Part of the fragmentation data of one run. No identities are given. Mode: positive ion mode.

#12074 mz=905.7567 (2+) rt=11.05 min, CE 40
905.746 / 100
286.990 / 36
300.966 / 4
685.432 / 2
268.980 / 2
305.001 / 2
623.500 / 2
463.219 / 2
710.353 / 1
461.204 / 1
124.938 / 1
287.993 / 1

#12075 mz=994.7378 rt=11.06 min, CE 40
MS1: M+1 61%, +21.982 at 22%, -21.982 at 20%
907.500 / 100
685.440 / 58
300.946 / 48
683.357 / 48
977.577 / 43
405.135 / 23
347.096 / 23
301.004 / 22
627.253 / 15
710.370 / 15
710.815 / 14
427.803 / 14
664.249 / 12
96.095 / 11

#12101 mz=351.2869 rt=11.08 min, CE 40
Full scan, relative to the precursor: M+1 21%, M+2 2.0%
351.286 / 100
300.984 / 4
319.194 / 4
90.977 / 3
337.204 / 3
300.942 / 3
282.905 / 2
345.429 / 1
145.016 / 1
97.949 / 1

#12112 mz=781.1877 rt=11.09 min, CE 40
184.074 / 100
86.097 / 23
125.000 / 18
185.077 / 5
60.082 / 4

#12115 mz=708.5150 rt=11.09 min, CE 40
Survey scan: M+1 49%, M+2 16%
300.968 / 100
439.203 / 24
607.391 / 20
327.078 / 19
663.452 / 18
57.071 / 10
640.500 / 9
608.396 / 9
523.640 / 8
513.921 / 8
347.862 / 8
327.208 / 7

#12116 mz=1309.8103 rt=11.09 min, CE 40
647.362 / 100
685.434 / 89
217.031 / 21
217.005 / 14
300.963 / 9
685.561 / 7
686.433 / 7
648.365 / 6
1096.419 / 5
707.982 / 5
524.225 / 4
725.289 / 4
440.832 / 4
430.806 / 4

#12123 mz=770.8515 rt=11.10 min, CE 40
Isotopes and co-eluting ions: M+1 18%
184.074 / 100
86.097 / 22
125.000 / 16
90.977 / 11
300.943 / 8
185.077 / 8
226.953 / 8
158.964 / 7
362.926 / 6
300.985 / 6
711.036 / 5
81.071 / 4
60.082 / 4
430.915 / 3

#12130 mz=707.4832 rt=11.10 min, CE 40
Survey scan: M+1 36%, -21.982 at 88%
707.492 / 100
639.497 / 35
300.949 / 12
300.998 / 10
334.882 / 7
88.981 / 7
118.074 / 7
150.075 / 6

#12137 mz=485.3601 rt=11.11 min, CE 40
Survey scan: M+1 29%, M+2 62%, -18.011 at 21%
485.360 / 100
300.979 / 5
90.977 / 3
53.927 / 2
53.930 / 2
300.937 / 2
453.332 / 1
359.661 / 1
303.281 / 1
90.966 / 1

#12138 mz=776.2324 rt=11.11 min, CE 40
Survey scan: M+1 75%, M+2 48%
184.074 / 100
214.271 / 27
437.203 / 26
86.097 / 21
125.000 / 17
124.938 / 12
73.047 / 10
299.061 / 8
91.058 / 8
214.246 / 8
355.069 / 7
285.010 / 6
225.043 / 6
371.101 / 5

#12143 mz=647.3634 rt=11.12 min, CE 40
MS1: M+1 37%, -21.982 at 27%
647.365 / 100
71.926 / 3
300.971 / 2
71.931 / 2

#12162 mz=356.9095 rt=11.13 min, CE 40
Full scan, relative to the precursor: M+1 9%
90.977 / 100
288.922 / 68
220.935 / 60
73.047 / 24
91.058 / 21
107.053 / 13
287.007 / 10
342.997 / 10
324.988 / 6
270.975 / 6
75.044 / 4
300.947 / 4
59.032 / 3
288.885 / 3

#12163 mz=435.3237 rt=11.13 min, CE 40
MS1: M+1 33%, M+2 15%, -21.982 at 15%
435.324 / 100
299.197 / 6
90.977 / 2
214.256 / 2
300.974 / 2
300.201 / 1
214.222 / 1
352.052 / 1
329.978 / 1
348.811 / 1
62.983 / 1
214.157 / 1
300.912 / 1

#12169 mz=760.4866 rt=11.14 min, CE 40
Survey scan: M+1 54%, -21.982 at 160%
184.074 / 100
437.204 / 76
760.481 / 45
124.938 / 29
86.097 / 18
125.000 / 16
142.948 / 7
438.208 / 6
185.077 / 4
60.082 / 3

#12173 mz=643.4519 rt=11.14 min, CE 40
300.967 / 100
331.186 / 100
387.216 / 32
57.071 / 30
419.121 / 24
357.292 / 23
586.781 / 23
531.248 / 22
91.950 / 20
288.292 / 20
71.086 / 19
109.940 / 17

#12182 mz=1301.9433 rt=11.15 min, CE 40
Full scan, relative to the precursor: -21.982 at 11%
686.440 / 100
685.435 / 93
639.498 / 47
640.494 / 39
300.964 / 37
190.140 / 9
534.104 / 9
1098.136 / 9
176.872 / 8
219.985 / 8

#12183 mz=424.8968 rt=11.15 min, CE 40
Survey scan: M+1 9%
90.977 / 100
288.922 / 86
220.935 / 57
216.822 / 7
167.071 / 7
81.070 / 4
95.086 / 4

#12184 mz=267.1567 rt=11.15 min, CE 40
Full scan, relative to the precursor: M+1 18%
267.156 / 100
62.982 / 5
136.062 / 4
57.070 / 3
95.086 / 3
81.070 / 3
238.805 / 2
62.092 / 2

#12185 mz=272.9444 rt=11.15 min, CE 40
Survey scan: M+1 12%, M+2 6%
90.977 / 100
204.957 / 22

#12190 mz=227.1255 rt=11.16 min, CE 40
90.977 / 100
158.964 / 19

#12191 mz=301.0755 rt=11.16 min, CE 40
301.078 / 100
245.078 / 4
287.008 / 3
284.991 / 3
189.016 / 2
270.976 / 2
268.977 / 2

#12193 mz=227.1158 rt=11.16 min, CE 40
90.977 / 100
158.964 / 19

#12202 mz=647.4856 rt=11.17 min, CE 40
647.479 / 100
300.946 / 5
71.940 / 4
71.948 / 4
71.952 / 4
71.944 / 4
71.927 / 4
335.222 / 4
337.235 / 3
67.055 / 3
95.086 / 3
116.057 / 2
405.003 / 2

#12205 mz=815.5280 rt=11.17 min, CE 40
184.074 / 100
815.527 / 29
86.097 / 21
125.000 / 19
185.077 / 13
60.082 / 4
300.961 / 3

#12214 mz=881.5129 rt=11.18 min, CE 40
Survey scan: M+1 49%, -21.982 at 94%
286.990 / 100
881.512 / 38
268.980 / 7
124.938 / 6
463.220 / 6
305.001 / 4
142.948 / 3

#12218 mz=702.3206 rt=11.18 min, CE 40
90.977 / 100
158.964 / 90
226.951 / 75
702.314 / 54
362.927 / 53
300.976 / 47
280.220 / 17
79.024 / 16
197.917 / 16
294.941 / 16
300.922 / 16
115.023 / 14
170.976 / 14
114.117 / 13

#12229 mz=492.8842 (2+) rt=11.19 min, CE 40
288.922 / 100
90.977 / 71
220.935 / 49
213.864 / 9
356.909 / 7
226.953 / 4
327.254 / 4
300.967 / 4
213.827 / 4

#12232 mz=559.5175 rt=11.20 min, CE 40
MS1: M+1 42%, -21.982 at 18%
559.517 / 100
90.977 / 1

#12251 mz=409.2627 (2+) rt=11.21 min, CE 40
90.977 / 100
319.195 / 97
409.258 / 85
337.205 / 67
272.944 / 40
226.951 / 30
158.964 / 20
320.199 / 16
499.327 / 16
95.086 / 14
204.957 / 14
81.070 / 12
338.208 / 12
337.272 / 9

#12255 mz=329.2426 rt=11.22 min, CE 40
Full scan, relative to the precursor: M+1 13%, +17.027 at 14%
329.243 / 100
300.980 / 2
297.046 / 2
283.031 / 1
300.939 / 1
298.312 / 1
285.045 / 1

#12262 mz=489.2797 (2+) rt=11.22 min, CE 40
489.278 / 100
349.159 / 40
317.179 / 37
90.977 / 23
319.195 / 22
216.923 / 19
350.167 / 18
337.204 / 18
213.878 / 14
80.948 / 13
226.952 / 13
349.660 / 12
418.996 / 9
335.189 / 9

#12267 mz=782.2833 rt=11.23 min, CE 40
184.073 / 100
86.097 / 24
125.000 / 19
60.082 / 4
214.238 / 3

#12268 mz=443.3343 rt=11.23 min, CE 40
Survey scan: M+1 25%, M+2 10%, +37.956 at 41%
443.336 / 100
90.977 / 24
329.243 / 4
300.948 / 2
300.990 / 1
226.953 / 1
158.964 / 1
95.086 / 1
171.864 / 1

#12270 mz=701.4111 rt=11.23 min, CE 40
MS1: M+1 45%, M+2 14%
701.407 / 100
300.974 / 34
141.815 / 7
589.359 / 6

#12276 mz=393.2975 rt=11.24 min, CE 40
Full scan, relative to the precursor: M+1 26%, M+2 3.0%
393.297 / 100
281.173 / 1
300.979 / 1

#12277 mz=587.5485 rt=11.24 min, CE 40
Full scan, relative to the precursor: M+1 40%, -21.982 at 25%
587.549 / 100
300.966 / 1

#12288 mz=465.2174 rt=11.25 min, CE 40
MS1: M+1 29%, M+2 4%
329.242 / 100
90.977 / 36
397.230 / 19
330.246 / 5
465.222 / 4
158.964 / 4

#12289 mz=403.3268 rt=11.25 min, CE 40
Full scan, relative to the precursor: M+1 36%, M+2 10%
361.279 / 100
343.269 / 53
362.282 / 18
375.295 / 10
325.259 / 9
344.271 / 9
307.248 / 8
357.285 / 7
323.243 / 4
77.009 / 4
90.977 / 3

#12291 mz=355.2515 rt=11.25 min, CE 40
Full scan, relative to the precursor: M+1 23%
341.236 / 100
323.225 / 27
56.966 / 17
73.047 / 17
91.058 / 16
285.009 / 13
342.240 / 10
355.249 / 7
268.979 / 7
71.952 / 4

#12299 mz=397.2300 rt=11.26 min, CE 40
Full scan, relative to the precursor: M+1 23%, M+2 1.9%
329.243 / 100
90.977 / 15
330.246 / 10

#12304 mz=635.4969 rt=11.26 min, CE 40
329.243 / 100
300.967 / 8
330.247 / 6
90.977 / 5
226.953 / 4
95.086 / 3

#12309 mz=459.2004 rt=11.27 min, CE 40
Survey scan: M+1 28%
90.977 / 100
329.243 / 33
391.213 / 5
214.103 / 4
237.080 / 3

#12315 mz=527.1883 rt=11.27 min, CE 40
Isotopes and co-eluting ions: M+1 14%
459.201 / 100
90.977 / 75
527.191 / 31
329.243 / 26
300.986 / 5
300.942 / 5
460.204 / 4
220.933 / 4
459.126 / 3

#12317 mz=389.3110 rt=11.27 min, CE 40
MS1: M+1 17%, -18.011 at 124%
361.283 / 100
343.234 / 91
214.779 / 80
184.890 / 76
357.068 / 72
300.971 / 43
73.048 / 34
82.945 / 32
252.877 / 28
91.058 / 21
214.812 / 20
358.069 / 19
90.977 / 16
279.978 / 15

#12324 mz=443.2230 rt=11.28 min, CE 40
90.977 / 100
329.243 / 19
300.968 / 7

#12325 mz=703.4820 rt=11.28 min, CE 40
329.242 / 100
635.495 / 22
90.977 / 12
300.963 / 11
397.228 / 10
330.246 / 6
226.952 / 3

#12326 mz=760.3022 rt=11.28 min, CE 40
184.073 / 100
86.097 / 20
125.000 / 17
437.204 / 12
185.077 / 7
124.938 / 4
60.082 / 4

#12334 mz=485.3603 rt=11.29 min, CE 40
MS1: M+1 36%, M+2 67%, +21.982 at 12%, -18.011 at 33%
485.361 / 100
64.978 / 8
457.248 / 6
417.224 / 5
467.349 / 4
453.185 / 3
471.196 / 3
300.963 / 3
53.927 / 2
53.930 / 2
90.977 / 2
458.253 / 1

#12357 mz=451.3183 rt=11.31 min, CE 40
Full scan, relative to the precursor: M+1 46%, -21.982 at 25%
451.314 / 100
188.045 / 10
300.965 / 4
246.946 / 3
64.978 / 2
90.977 / 2
315.224 / 1
62.982 / 1
359.289 / 1
246.972 / 1
92.126 / 1

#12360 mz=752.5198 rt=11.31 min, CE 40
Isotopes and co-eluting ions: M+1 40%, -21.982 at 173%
146.982 / 100
752.514 / 82
184.073 / 63
86.097 / 60
569.454 / 52
693.446 / 51
300.978 / 22
81.070 / 20
95.086 / 17
125.000 / 16
67.055 / 14
57.071 / 12
71.074 / 11
71.086 / 9

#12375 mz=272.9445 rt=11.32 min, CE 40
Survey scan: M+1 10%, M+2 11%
90.977 / 100
204.957 / 22
215.254 / 4

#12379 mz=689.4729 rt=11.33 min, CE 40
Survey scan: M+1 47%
689.472 / 100
300.942 / 16
300.986 / 14
559.773 / 5
616.786 / 5
175.086 / 5
108.052 / 4
98.941 / 3

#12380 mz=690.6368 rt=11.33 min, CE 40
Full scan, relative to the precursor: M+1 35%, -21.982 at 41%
690.637 / 100
300.975 / 6
267.326 / 1
634.740 / 1
95.086 / 1
178.101 / 1
490.376 / 1
96.134 / 1
69.974 / 1
318.681 / 1

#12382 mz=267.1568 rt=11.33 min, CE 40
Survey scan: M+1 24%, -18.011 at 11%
267.156 / 100
95.086 / 4
235.095 / 3
62.982 / 3
136.061 / 2
83.086 / 2
63.918 / 2
88.953 / 2

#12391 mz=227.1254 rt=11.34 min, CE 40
90.977 / 100
158.964 / 19
227.123 / 4

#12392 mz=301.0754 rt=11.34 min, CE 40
301.078 / 100
245.078 / 4
283.283 / 4
270.977 / 2
227.053 / 2

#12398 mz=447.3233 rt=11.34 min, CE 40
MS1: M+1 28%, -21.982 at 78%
188.044 / 100
91.058 / 72
73.047 / 70
361.026 / 69
242.925 / 66
300.985 / 37
90.977 / 35
300.942 / 32
106.950 / 29
226.950 / 20
189.052 / 20
149.044 / 20
167.056 / 19
225.042 / 17

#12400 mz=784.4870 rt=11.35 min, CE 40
184.073 / 100
461.204 / 24
86.097 / 22
125.000 / 19
124.938 / 13
185.077 / 5
60.082 / 5
142.948 / 4

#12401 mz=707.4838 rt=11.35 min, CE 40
300.968 / 100
639.495 / 97
184.072 / 35
359.254 / 28
357.115 / 26
409.888 / 26
640.488 / 25
100.081 / 24
492.350 / 24
415.746 / 23
371.849 / 23
111.116 / 22
260.138 / 22

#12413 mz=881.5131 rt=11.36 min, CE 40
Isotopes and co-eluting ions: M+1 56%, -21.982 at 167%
286.990 / 100
881.510 / 43
213.826 / 12
124.938 / 6
268.979 / 5
463.220 / 5
305.001 / 5

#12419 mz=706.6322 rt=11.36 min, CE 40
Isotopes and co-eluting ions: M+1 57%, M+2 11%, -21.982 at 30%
706.633 / 100
300.985 / 2
184.074 / 2
300.942 / 2
639.497 / 1
564.185 / 1
117.148 / 1
72.989 / 1
248.777 / 1

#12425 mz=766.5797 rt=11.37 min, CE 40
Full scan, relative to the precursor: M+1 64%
766.581 / 100
300.950 / 5
484.327 / 4
461.265 / 4
710.196 / 2
300.990 / 2
341.305 / 1
95.086 / 1
318.388 / 1
192.942 / 1
182.146 / 1
99.978 / 1

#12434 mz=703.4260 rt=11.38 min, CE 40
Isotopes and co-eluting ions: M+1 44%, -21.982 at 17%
703.422 / 100
300.979 / 12
90.977 / 5
184.074 / 3
158.964 / 3
300.938 / 3
226.952 / 3
95.085 / 2
473.179 / 2
695.997 / 2
119.986 / 1
186.947 / 1
85.011 / 1

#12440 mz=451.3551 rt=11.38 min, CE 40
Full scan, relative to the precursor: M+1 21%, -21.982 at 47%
451.360 / 100
300.971 / 56
246.945 / 28
90.977 / 20
64.978 / 19
188.045 / 17
300.930 / 12
178.959 / 9
315.229 / 8

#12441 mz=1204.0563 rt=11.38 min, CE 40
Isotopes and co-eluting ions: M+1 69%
587.549 / 100
300.976 / 99
710.156 / 44
300.934 / 31
588.546 / 19
187.160 / 16
1012.826 / 15

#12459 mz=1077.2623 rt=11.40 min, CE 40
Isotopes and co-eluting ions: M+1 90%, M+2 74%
1077.262 / 100
300.962 / 37
712.886 / 10
693.039 / 4
908.583 / 4
246.824 / 3
522.804 / 3

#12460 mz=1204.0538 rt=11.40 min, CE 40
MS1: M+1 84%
587.552 / 100
300.946 / 55
301.003 / 22
485.049 / 14
712.805 / 14
1141.641 / 13
1074.838 / 12
300.885 / 12

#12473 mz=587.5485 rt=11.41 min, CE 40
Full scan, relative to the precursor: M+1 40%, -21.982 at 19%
587.548 / 100
300.950 / 1

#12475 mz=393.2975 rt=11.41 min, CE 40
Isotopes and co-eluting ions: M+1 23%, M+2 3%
393.297 / 100
281.173 / 1
300.952 / 1

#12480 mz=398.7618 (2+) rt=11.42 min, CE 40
319.194 / 100
478.329 / 75
337.205 / 69
86.097 / 44
479.333 / 20
320.197 / 19
262.923 / 18
163.016 / 18
125.000 / 15
56.966 / 13
64.978 / 13
338.205 / 13
194.936 / 11
351.221 / 10

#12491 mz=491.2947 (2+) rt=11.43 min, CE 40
491.295 / 100
350.167 / 39
351.175 / 25
355.259 / 24
319.194 / 22
337.205 / 17
350.669 / 12
98.976 / 11
90.977 / 10
170.997 / 9
81.071 / 9
158.996 / 8
339.221 / 7
95.086 / 7

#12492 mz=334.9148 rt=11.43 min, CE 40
90.977 / 100
321.228 / 83
217.821 / 52
303.217 / 38
217.794 / 30
302.260 / 20
300.969 / 18
220.936 / 18
61.961 / 9
109.127 / 9

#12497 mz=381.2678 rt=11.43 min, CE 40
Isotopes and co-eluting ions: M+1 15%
367.252 / 100
349.242 / 91
56.965 / 15
350.245 / 12
368.251 / 11
110.976 / 4
71.951 / 4
97.967 / 3

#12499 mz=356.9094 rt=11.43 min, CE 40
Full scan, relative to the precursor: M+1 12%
90.977 / 100
288.922 / 72
220.935 / 58
73.047 / 17
342.241 / 17
91.058 / 14
107.053 / 8
287.008 / 8
300.980 / 8
342.996 / 6
324.987 / 5
300.936 / 4
56.966 / 4
324.230 / 4

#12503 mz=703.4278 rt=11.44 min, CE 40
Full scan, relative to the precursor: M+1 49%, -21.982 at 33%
703.421 / 100
184.074 / 18
300.976 / 7
86.096 / 4
678.783 / 3
696.939 / 2
110.952 / 2
607.539 / 2
201.044 / 2
105.056 / 2

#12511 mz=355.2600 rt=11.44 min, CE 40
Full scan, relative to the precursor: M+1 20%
341.237 / 100
73.048 / 53
91.058 / 49
285.010 / 39
323.225 / 27
268.979 / 19
56.966 / 17
342.240 / 10
300.978 / 8
286.011 / 7
90.977 / 6
156.955 / 5
105.073 / 3
269.979 / 3

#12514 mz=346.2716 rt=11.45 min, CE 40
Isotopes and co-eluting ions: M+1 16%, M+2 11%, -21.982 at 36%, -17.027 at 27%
346.272 / 100
80.949 / 7
300.954 / 6
84.960 / 3
204.935 / 3
90.977 / 3
170.022 / 2
278.895 / 2
158.928 / 2
185.045 / 1
305.217 / 1
81.070 / 1
222.947 / 1
326.764 / 1

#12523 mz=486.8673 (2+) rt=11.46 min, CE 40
90.977 / 100
350.893 / 71
288.922 / 61
418.880 / 50
220.935 / 44
282.905 / 25
473.198 / 19
477.279 / 18
477.787 / 9
300.948 / 8
455.188 / 7
300.918 / 7
203.024 / 5
210.969 / 5

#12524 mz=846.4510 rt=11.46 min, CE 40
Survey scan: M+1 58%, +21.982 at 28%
523.174 / 100
176.924 / 38
300.963 / 24
800.444 / 20
464.185 / 18
158.913 / 14
194.935 / 13
232.950 / 12
538.222 / 11
846.442 / 11
709.825 / 9
250.961 / 8
160.930 / 8
142.918 / 7

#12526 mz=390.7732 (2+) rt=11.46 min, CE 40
321.228 / 100
478.329 / 82
86.097 / 40
303.217 / 34
322.229 / 28
149.023 / 27
479.333 / 17
339.238 / 17
125.000 / 16
163.016 / 14
214.748 / 14
335.243 / 13
304.220 / 12
57.071 / 9

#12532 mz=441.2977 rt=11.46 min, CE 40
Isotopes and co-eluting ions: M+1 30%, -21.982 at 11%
441.297 / 100
315.156 / 2
427.185 / 2
90.977 / 2
83.086 / 1
313.206 / 1
136.931 / 1
55.055 / 1
300.946 / 1
300.985 / 1
304.898 / 1
95.086 / 1
69.070 / 1
319.196 / 1

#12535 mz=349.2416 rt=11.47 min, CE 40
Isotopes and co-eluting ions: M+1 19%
349.240 / 100
56.966 / 27
317.179 / 8
335.189 / 7
110.976 / 7
300.980 / 7
71.953 / 6
97.968 / 5
128.986 / 5
84.960 / 4
171.033 / 4
300.936 / 3
72.960 / 3
153.022 / 3

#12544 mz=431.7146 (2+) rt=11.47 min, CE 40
408.712 / 100
409.213 / 46
431.714 / 45
319.194 / 20
362.236 / 14
424.192 / 14
154.945 / 12
136.934 / 12
422.710 / 11
473.196 / 11
337.205 / 10
350.236 / 10
84.962 / 8
306.279 / 8

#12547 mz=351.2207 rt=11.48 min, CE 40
319.194 / 100
337.205 / 75
90.977 / 71
282.905 / 42
56.966 / 17
220.935 / 15
320.198 / 10
300.916 / 9
338.205 / 7
110.976 / 6
232.928 / 5
206.929 / 4
84.960 / 4
128.986 / 4

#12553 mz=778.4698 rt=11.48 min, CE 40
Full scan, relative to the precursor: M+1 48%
473.198 / 100
154.942 / 94
136.931 / 88
778.465 / 64
210.968 / 62
455.187 / 57
319.194 / 40
172.952 / 36
228.979 / 28
337.205 / 27
192.958 / 23
184.074 / 16
86.097 / 12
118.921 / 9

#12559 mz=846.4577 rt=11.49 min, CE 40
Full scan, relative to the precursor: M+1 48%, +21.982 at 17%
523.174 / 100
176.924 / 38
464.185 / 19
800.449 / 17
194.934 / 15
300.966 / 14
232.950 / 14
158.913 / 13
538.221 / 12
219.967 / 8
250.961 / 7
160.928 / 6
86.097 / 6
142.918 / 6

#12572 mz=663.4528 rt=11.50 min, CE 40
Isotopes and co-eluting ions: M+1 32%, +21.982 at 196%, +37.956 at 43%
327.078 / 100
439.203 / 80
383.140 / 73
607.391 / 72
551.328 / 69
495.265 / 54
57.071 / 48
215.228 / 32
251.047 / 15
215.202 / 13
147.117 / 8
300.979 / 8
575.390 / 7
300.943 / 7

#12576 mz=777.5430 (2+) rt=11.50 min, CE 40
473.197 / 100
136.931 / 42
455.187 / 40
154.942 / 33
777.544 / 33
319.194 / 28
210.968 / 28
337.205 / 18
228.979 / 14
172.952 / 13
192.957 / 12
502.329 / 9
487.213 / 8
478.329 / 7

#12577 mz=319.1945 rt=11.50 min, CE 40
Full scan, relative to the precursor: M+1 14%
319.194 / 100
56.964 / 17
260.113 / 8
302.762 / 7
110.976 / 7
200.092 / 5
56.968 / 5
206.929 / 4
71.951 / 4
84.959 / 4
128.984 / 4
224.939 / 4
160.924 / 3
159.066 / 3

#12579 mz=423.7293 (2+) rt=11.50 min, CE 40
400.723 / 100
401.224 / 58
395.303 / 46
401.724 / 24
84.960 / 17
423.724 / 16
377.293 / 15
393.286 / 10
69.071 / 10
81.070 / 9
67.055 / 9
396.303 / 9
409.729 / 8
95.086 / 8

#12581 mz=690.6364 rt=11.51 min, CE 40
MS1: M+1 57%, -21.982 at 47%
690.637 / 100
300.984 / 3
300.937 / 2
617.189 / 1
466.179 / 1
349.422 / 1
345.042 / 1
359.356 / 1
487.195 / 1

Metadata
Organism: Triticum aestivum
Instrument: Thermo Q Exactive HF-X Orbitrap
Sample: method: positive polarity, C18; strain: Zhoumai 22; extract: 80% methanol; material: grain; chromatography: Reversed phase; Thermo Hypersil GOLD C18 (100 x 2.1mm, 1.9um); sample source: wheat grains
Project: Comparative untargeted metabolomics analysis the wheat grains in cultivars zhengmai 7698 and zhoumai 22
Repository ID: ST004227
